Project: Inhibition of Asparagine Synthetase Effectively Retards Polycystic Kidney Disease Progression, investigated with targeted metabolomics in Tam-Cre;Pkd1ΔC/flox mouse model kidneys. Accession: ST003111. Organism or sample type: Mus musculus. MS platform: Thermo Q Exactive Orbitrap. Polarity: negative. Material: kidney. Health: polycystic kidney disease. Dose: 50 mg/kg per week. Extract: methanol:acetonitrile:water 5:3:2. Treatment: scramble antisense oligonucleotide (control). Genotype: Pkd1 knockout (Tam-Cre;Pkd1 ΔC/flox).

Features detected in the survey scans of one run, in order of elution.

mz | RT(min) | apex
83.025 | 2.69 | 7.6e5
701.594 | 2.69 | 6.6e5
607.473 | 2.69 | 3.6e5
777.626 | 2.69 | 3.4e5
399.221 | 2.69 | 2.5e5
70.392 | 2.69 | 1.7e5
635.475 | 2.69 | 1.4e5
243.087 | 2.69 | 1.1e5
207.106 | 2.69 | 1.1e5
531.442 | 2.69 | 1.0e5
84.009 | 2.69 | 9.3e4
779.572 | 2.69 | 9.1e4
341.196 | 2.69 | 7.0e4
538.377 | 2.69 | 6.7e4
323.190 | 2.69 | 3.8e5
455.411 | 2.69 | 3.0e5
273.207 | 2.69 | 1.7e5
560.497 | 2.69 | 1.2e5
160.943 | 2.69 | 8.5e4
309.205 | 2.69 | 8.5e4
509.349 | 2.69 | 6.8e4
217.108 | 2.69 | 6.3e4
98.507 | 2.69 | 5.8e5
801.565 | 2.69 | 8.2e4
807.519 | 2.70 | 1.4e5
799.550 | 2.70 | 1.0e5
221.082 | 2.70 | 9.1e4
828.576 | 2.70 | 8.5e4
243.124 | 2.70 | 7.4e4
297.153 | 2.70 | 7.0e5
159.942 | 2.70 | 1.5e5
98.618 | 2.70 | 1.5e5
467.081 | 2.70 | 1.2e5
521.387 | 2.70 | 8.1e4
793.535 | 2.70 | 6.9e4
641.091 | 2.70 | 6.4e4
242.176 | 2.70 | 6.2e4
83.025 | 2.71 | 7.5e5
339.200 | 2.71 | 7.3e5
429.213 | 2.71 | 5.7e5
236.096 | 2.71 | 3.5e5
789.507 | 2.71 | 2.2e5
465.085 | 2.71 | 2.2e5
526.294 | 2.71 | 1.5e5
168.989 | 2.71 | 1.1e5
492.103 | 2.71 | 1.0e5
389.335 | 2.71 | 1.0e5
418.300 | 2.71 | 9.6e4
221.389 | 2.71 | 9.1e4
725.493 | 2.71 | 8.5e4
780.518 | 2.71 | 8.1e4
659.544 | 2.71 | 4.1e5
323.259 | 2.71 | 2.7e5
94.981 | 2.71 | 2.5e5
592.866 | 2.71 | 1.1e5
365.225 | 2.71 | 9.7e4
265.148 | 2.72 | 5.8e5
693.471 | 2.72 | 3.8e5
723.497 | 2.72 | 9.8e4
194.906 | 2.72 | 9.2e4
227.093 | 2.72 | 9.2e4
143.035 | 2.72 | 8.0e4
134.897 | 2.72 | 7.3e4
133.992 | 2.72 | 7.3e4
833.518 | 2.72 | 7.2e4
687.578 | 2.72 | 6.8e4
719.487 | 2.72 | 7.7e5
309.174 | 2.72 | 1.1e5
843.594 | 2.72 | 8.1e4
330.292 | 2.72 | 7.3e4
213.150 | 2.72 | 6.4e4
78.919 | 2.73 | 5.4e5
312.172 | 2.73 | 2.9e5
136.863 | 2.73 | 1.9e5
395.293 | 2.73 | 8.2e4
84.009 | 2.73 | 7.4e4
457.317 | 2.73 | 2.9e5
299.259 | 2.73 | 2.5e5
128.035 | 2.73 | 1.3e5
242.221 | 2.73 | 9.8e4
486.274 | 2.73 | 9.4e4
451.291 | 2.74 | 1.2e5
724.485 | 2.74 | 8.0e4
358.296 | 2.74 | 7.4e4
297.244 | 2.74 | 2.5e5
214.859 | 2.74 | 8.5e4
118.933 | 2.74 | 6.3e5
661.490 | 2.74 | 2.4e5
611.544 | 2.74 | 2.1e5
169.051 | 2.74 | 8.3e4
704.569 | 2.74 | 6.4e4
88.004 | 2.75 | 4.6e5
289.194 | 2.75 | 4.4e5
559.422 | 2.75 | 2.7e5
132.900 | 2.75 | 2.3e5
353.143 | 2.75 | 1.6e5
315.235 | 2.75 | 1.3e5
215.056 | 2.75 | 1.2e5
122.976 | 2.75 | 1.1e5
721.494 | 2.75 | 9.0e4
321.205 | 2.75 | 9.0e4
659.511 | 2.75 | 7.8e4
615.360 | 2.75 | 6.5e4
415.325 | 2.75 | 7.3e5
299.223 | 2.75 | 6.1e5
99.926 | 2.75 | 3.2e5
662.493 | 2.75 | 1.8e5
586.512 | 2.75 | 1.4e5
293.179 | 2.75 | 1.2e5
291.191 | 2.75 | 1.2e5
369.301 | 2.75 | 1.2e5
313.165 | 2.75 | 1.1e5
787.576 | 2.75 | 9.2e4
313.239 | 2.75 | 8.3e4
239.023 | 2.75 | 7.4e4
763.491 | 2.75 | 7.2e4
791.543 | 2.76 | 2.3e5
291.233 | 2.76 | 1.9e5
335.220 | 2.76 | 1.8e5
493.302 | 2.76 | 1.4e5
723.479 | 2.76 | 7.7e4
365.246 | 2.76 | 1.6e5
912.569 | 2.76 | 1.5e5
442.266 | 2.76 | 6.5e4
83.025 | 2.77 | 4.7e5
97.328 | 2.77 | 1.6e5
767.514 | 2.77 | 9.8e4
533.458 | 2.77 | 2.3e5
145.051 | 2.77 | 8.0e4
613.560 | 2.77 | 7.2e4
737.495 | 2.77 | 6.5e4
389.335 | 2.78 | 9.3e4
411.348 | 2.78 | 1.4e5
107.923 | 2.78 | 1.2e5
519.318 | 2.78 | 1.1e5
477.282 | 2.78 | 1.0e5
637.559 | 2.78 | 9.9e4
781.502 | 2.78 | 6.4e4
375.221 | 2.78 | 7.4e5
559.473 | 2.78 | 7.1e5
753.625 | 2.78 | 6.3e5
67.726 | 2.78 | 4.0e5
315.210 | 2.78 | 3.6e5
687.506 | 2.78 | 1.9e5
136.863 | 2.78 | 1.9e5
69.808 | 2.78 | 1.6e5
585.437 | 2.78 | 1.4e5
361.236 | 2.78 | 1.1e5
126.936 | 2.78 | 7.9e4
765.507 | 2.79 | 7.0e5
521.458 | 2.79 | 4.1e5
441.341 | 2.79 | 3.8e5
325.238 | 2.79 | 2.9e5
783.520 | 2.79 | 2.6e5
339.327 | 2.79 | 1.9e5
82.834 | 2.79 | 1.4e5
97.066 | 2.79 | 1.2e5
67.837 | 2.79 | 1.1e5
158.941 | 2.79 | 7.7e4
760.513 | 2.79 | 7.4e4
771.518 | 2.79 | 7.0e5
476.278 | 2.79 | 2.8e5
714.508 | 2.79 | 1.8e5
430.216 | 2.79 | 1.6e5
766.536 | 2.79 | 1.3e5
845.428 | 2.79 | 1.3e5
659.544 | 2.79 | 1.2e5
635.544 | 2.79 | 1.1e5
876.505 | 2.79 | 8.9e4
161.046 | 2.79 | 8.6e4
112.988 | 2.79 | 8.6e4
903.524 | 2.79 | 7.3e4
813.540 | 2.79 | 7.0e4
796.513 | 2.79 | 6.8e4
305.249 | 2.80 | 4.8e5
239.060 | 2.80 | 2.9e5
355.264 | 2.80 | 2.1e5
483.442 | 2.80 | 1.8e5
389.331 | 2.80 | 1.6e5
649.490 | 2.80 | 7.7e4
325.079 | 2.80 | 5.6e5
715.610 | 2.80 | 4.9e5
337.205 | 2.80 | 3.8e5
287.223 | 2.80 | 1.9e5
404.328 | 2.80 | 1.8e5
223.028 | 2.80 | 1.4e5
864.576 | 2.80 | 1.2e5
313.079 | 2.80 | 1.1e5
481.302 | 2.80 | 1.0e5
469.283 | 2.80 | 9.8e4
415.307 | 2.80 | 9.1e4
391.262 | 2.80 | 8.5e4
327.075 | 2.80 | 7.9e4
240.059 | 2.80 | 7.3e4
251.060 | 2.80 | 7.2e4
592.866 | 2.80 | 7.1e4
341.196 | 2.80 | 6.9e4
725.494 | 2.80 | 6.7e4
299.259 | 2.81 | 3.2e5
136.863 | 2.81 | 1.7e5
323.221 | 2.81 | 1.2e5
599.544 | 2.81 | 8.3e4
723.479 | 2.81 | 7.3e4
127.001 | 2.81 | 9.1e4
124.007 | 2.81 | 6.9e4
199.098 | 2.81 | 6.5e4
65.015 | 2.82 | 1.5e5
326.078 | 2.82 | 1.1e5
807.500 | 2.82 | 7.3e4
123.902 | 2.82 | 1.1e5
473.385 | 2.83 | 4.1e5
809.518 | 2.83 | 2.8e5
835.534 | 2.83 | 5.4e5
97.328 | 2.83 | 2.1e5
159.942 | 2.83 | 1.2e5
759.566 | 2.83 | 1.1e5
66.010 | 2.83 | 8.7e4
715.511 | 2.83 | 8.5e4
466.310 | 2.83 | 7.5e4
865.579 | 2.83 | 7.2e4
612.385 | 2.83 | 6.5e4
259.082 | 2.83 | 9.0e4
128.933 | 2.83 | 6.5e4
375.277 | 2.84 | 2.3e5
367.244 | 2.84 | 1.7e5
433.333 | 2.84 | 1.1e5
536.406 | 2.84 | 9.7e4
725.996 | 2.84 | 8.7e4
843.595 | 2.84 | 7.9e4
365.247 | 2.84 | 3.7e5
98.025 | 2.84 | 9.0e4
227.015 | 2.84 | 7.5e4
813.539 | 2.84 | 6.9e4
679.547 | 2.84 | 6.8e4
83.025 | 2.85 | 6.9e5
354.247 | 2.85 | 9.8e4
171.066 | 2.85 | 7.9e4
185.118 | 2.85 | 6.6e4
112.988 | 2.85 | 6.6e4
403.325 | 2.85 | 7.0e5
157.051 | 2.85 | 1.6e5
481.302 | 2.85 | 1.1e5
113.061 | 2.85 | 8.4e4
649.490 | 2.85 | 8.2e4
525.201 | 2.85 | 8.0e4
723.981 | 2.85 | 6.7e4
419.319 | 2.85 | 6.4e4
337.205 | 2.86 | 5.6e5
753.625 | 2.86 | 3.0e5
315.210 | 2.86 | 2.5e5
483.442 | 2.86 | 2.0e5
287.223 | 2.86 | 1.9e5
713.494 | 2.86 | 7.5e4
599.544 | 2.86 | 6.7e4
715.610 | 2.86 | 5.0e5
375.221 | 2.86 | 3.2e5
441.341 | 2.86 | 1.7e5
547.422 | 2.86 | 1.5e5
117.933 | 2.86 | 1.4e5
67.726 | 2.86 | 1.3e5
365.343 | 2.86 | 1.2e5
341.225 | 2.86 | 9.8e4
574.512 | 2.86 | 9.4e4
317.207 | 2.86 | 7.9e4
393.287 | 2.86 | 7.3e4
519.318 | 2.86 | 7.3e4
585.490 | 2.86 | 7.2e4
641.091 | 2.86 | 6.6e4
635.544 | 2.87 | 5.8e5
521.458 | 2.87 | 1.3e5
822.537 | 2.87 | 9.5e4
401.237 | 2.87 | 8.9e4
143.035 | 2.87 | 7.4e4
551.362 | 2.87 | 7.0e4
80.917 | 2.87 | 6.0e5
464.315 | 2.87 | 1.7e5
592.364 | 2.87 | 1.0e5
201.113 | 2.87 | 8.2e4
779.641 | 2.87 | 8.1e4
677.449 | 2.87 | 6.5e4
365.249 | 2.87 | 6.4e4
136.863 | 2.88 | 1.6e5
741.527 | 2.88 | 1.3e5
328.232 | 2.88 | 1.3e5
327.254 | 2.88 | 1.2e5
589.336 | 2.88 | 1.1e5
821.533 | 2.88 | 1.1e5
199.061 | 2.88 | 1.0e5
837.545 | 2.88 | 8.9e4
855.595 | 2.88 | 8.0e4
725.493 | 2.88 | 7.4e4
509.261 | 2.88 | 7.0e4
243.124 | 2.88 | 6.9e4
415.307 | 2.88 | 1.9e5
538.377 | 2.88 | 8.9e4
612.386 | 2.88 | 8.7e4
521.387 | 2.88 | 8.5e4
903.525 | 2.88 | 6.4e4
724.520 | 2.88 | 6.2e4
83.025 | 2.89 | 5.7e5
485.348 | 2.89 | 1.8e5
459.351 | 2.89 | 9.3e4
273.134 | 2.89 | 8.5e4
862.553 | 2.90 | 6.9e5
790.539 | 2.90 | 4.6e5
788.523 | 2.90 | 3.9e5
99.926 | 2.90 | 2.9e5
535.403 | 2.90 | 2.1e5
474.388 | 2.90 | 1.3e5
875.493 | 2.90 | 1.3e5
793.535 | 2.90 | 1.0e5
391.262 | 2.90 | 8.7e4
899.565 | 2.90 | 8.0e4
136.893 | 2.90 | 8.0e4
526.294 | 2.90 | 7.8e4
820.599 | 2.90 | 7.8e4
269.212 | 2.90 | 7.3e4
512.290 | 2.90 | 7.2e4
839.563 | 2.90 | 7.2e4
124.007 | 2.90 | 7.1e4
877.509 | 2.90 | 7.0e4
299.150 | 2.90 | 6.4e4
675.506 | 2.90 | 6.3e4
389.292 | 2.90 | 4.6e5
846.614 | 2.90 | 9.5e4
870.619 | 2.90 | 7.5e4
513.355 | 2.91 | 1.1e5
257.140 | 2.91 | 7.7e4
240.077 | 2.91 | 6.5e4
789.527 | 2.91 | 1.9e5
327.180 | 2.91 | 7.9e4
393.312 | 2.91 | 7.9e4
863.557 | 2.92 | 2.4e5
313.239 | 2.92 | 1.9e5
381.338 | 2.92 | 1.9e5
736.492 | 2.92 | 1.1e5
821.566 | 2.92 | 8.7e4
743.631 | 2.92 | 8.2e4
126.936 | 2.92 | 7.4e4
103.040 | 2.92 | 7.2e4
501.398 | 2.92 | 6.3e4
429.341 | 2.92 | 3.4e5
66.392 | 2.92 | 2.3e5
641.591 | 2.92 | 1.9e5
792.531 | 2.92 | 1.7e5
902.522 | 2.92 | 1.5e5
375.278 | 2.92 | 1.1e5
625.560 | 2.92 | 9.9e4
733.503 | 2.92 | 8.7e4
66.504 | 2.92 | 8.7e4
194.906 | 2.92 | 8.0e4
418.299 | 2.92 | 7.9e4
349.236 | 2.92 | 7.4e4
363.221 | 2.92 | 5.0e5
573.438 | 2.92 | 1.7e5
366.221 | 2.92 | 1.1e5
390.329 | 2.92 | 8.1e4
66.808 | 2.92 | 6.6e4
789.548 | 2.92 | 6.2e4
256.236 | 2.93 | 5.2e5
741.626 | 2.93 | 4.2e5
535.473 | 2.93 | 1.5e5
303.210 | 2.93 | 1.4e5
399.097 | 2.93 | 1.3e5
507.318 | 2.93 | 1.0e5
459.118 | 2.93 | 1.2e5
155.002 | 2.94 | 4.6e5
83.025 | 2.95 | 4.6e5
635.544 | 2.95 | 2.8e5
121.030 | 2.95 | 1.2e5
642.594 | 2.95 | 8.3e4
330.292 | 2.95 | 6.4e4
661.560 | 2.96 | 2.9e5
237.099 | 2.96 | 8.7e4
865.579 | 2.96 | 8.6e4
367.241 | 2.96 | 7.1e4
301.129 | 2.96 | 6.3e4
592.866 | 2.96 | 7.5e4
307.194 | 2.96 | 6.8e4
723.478 | 2.96 | 6.7e4
297.120 | 2.96 | 6.3e4
85.030 | 2.97 | 6.6e4
325.079 | 2.97 | 1.8e5
389.286 | 2.97 | 1.2e5
389.335 | 2.97 | 1.1e5
369.268 | 2.97 | 7.2e4
327.180 | 2.97 | 6.3e4
337.311 | 2.98 | 1.1e5
222.121 | 2.98 | 6.2e4
341.270 | 2.99 | 3.9e5
249.153 | 2.99 | 6.4e4
83.025 | 2.99 | 7.3e5
99.020 | 2.99 | 9.9e4
539.326 | 2.99 | 8.4e4
499.364 | 3.00 | 1.7e5
730.629 | 3.00 | 1.6e5
65.059 | 3.00 | 1.3e5
671.565 | 3.00 | 8.5e4
725.494 | 3.00 | 6.7e4
487.268 | 3.00 | 1.2e5
